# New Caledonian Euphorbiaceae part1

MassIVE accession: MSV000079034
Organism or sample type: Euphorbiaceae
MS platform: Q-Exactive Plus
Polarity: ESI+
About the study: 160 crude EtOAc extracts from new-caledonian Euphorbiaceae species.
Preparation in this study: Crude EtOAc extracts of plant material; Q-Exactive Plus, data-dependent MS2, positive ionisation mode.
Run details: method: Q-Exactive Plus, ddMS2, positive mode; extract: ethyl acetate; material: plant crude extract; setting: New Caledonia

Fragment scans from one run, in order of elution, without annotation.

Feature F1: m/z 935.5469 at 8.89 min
533.216 | 48 / 543.200 | 12 / 551.224 | 21 / 561.211 | 100 / 562.215 | 23 / 563.225 | 27 / 579.221 | 48 / 589.205 | 14 / 607.216 | 38 / 639.244 | 21

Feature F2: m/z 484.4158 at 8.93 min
67.055 | 25 / 69.071 | 81 / 81.070 | 100 / 93.070 | 56 / 95.086 | 60 / 107.086 | 44 / 109.102 | 35 / 110.097 | 80 / 121.102 | 28 / 135.117 | 26

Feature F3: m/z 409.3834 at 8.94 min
69.071 | 73 / 81.071 | 90 / 95.086 | 100 / 107.086 | 43 / 109.102 | 85 / 121.102 | 48 / 123.117 | 53 / 133.102 | 34 / 135.117 | 47 / 149.133 | 38

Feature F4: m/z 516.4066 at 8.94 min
81.071 | 27 / 93.071 | 20 / 95.086 | 21 / 121.102 | 23 / 150.128 | 30 / 204.175 | 38 / 262.254 | 100 / 466.368 | 34 / 484.382 | 62 / 488.412 | 25

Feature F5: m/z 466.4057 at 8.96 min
63.976 | 13 / 69.071 | 29 / 81.070 | 31 / 93.071 | 21 / 95.086 | 27 / 107.086 | 23 / 109.102 | 20 / 110.097 | 18 / 121.102 | 14 / 466.405 | 100

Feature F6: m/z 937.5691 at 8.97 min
537.250 | 65 / 538.254 | 16 / 555.260 | 34 / 571.255 | 88 / 572.262 | 100 / 573.266 | 17 / 581.239 | 23 / 599.250 | 74 / 600.254 | 19 / 641.259 | 14

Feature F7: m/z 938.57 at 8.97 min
537.250 | 49 / 538.253 | 28 / 555.260 | 27 / 556.263 | 15 / 571.255 | 76 / 572.261 | 100 / 573.266 | 37 / 581.240 | 19 / 599.250 | 53 / 600.253 | 33

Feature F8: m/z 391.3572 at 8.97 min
57.070 | 30 / 71.086 | 26 / 125.059 | 100 / 137.095 | 24 / 153.090 | 29 / 167.106 | 52 / 181.121 | 47 / 195.137 | 32 / 209.153 | 22 / 391.355 | 26

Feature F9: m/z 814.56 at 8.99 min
435.250 | 3 / 447.213 | 6 / 461.228 | 8 / 462.232 | 7 / 507.273 | 8 / 508.275 | 5 / 534.258 | 22 / 535.265 | 100 / 536.269 | 49 / 537.273 | 5

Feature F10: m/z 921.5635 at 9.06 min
519.234 | 17 / 537.245 | 28 / 549.245 | 25 / 565.239 | 100 / 566.242 | 19 / 583.249 | 30 / 593.233 | 53 / 594.237 | 11 / 625.259 | 41 / 643.269 | 22

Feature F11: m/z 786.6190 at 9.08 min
95.085 | 5 / 137.059 | 19 / 165.090 | 100 / 166.093 | 7 / 199.110 | 6 / 203.105 | 11 / 205.121 | 4 / 217.121 | 5 / 231.173 | 4 / 277.178 | 10

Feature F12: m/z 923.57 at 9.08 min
538.250 | 30 / 550.249 | 28 / 565.240 | 57 / 566.244 | 100 / 567.247 | 36 / 584.254 | 31 / 593.235 | 29 / 594.238 | 54 / 595.241 | 21 / 626.264 | 37
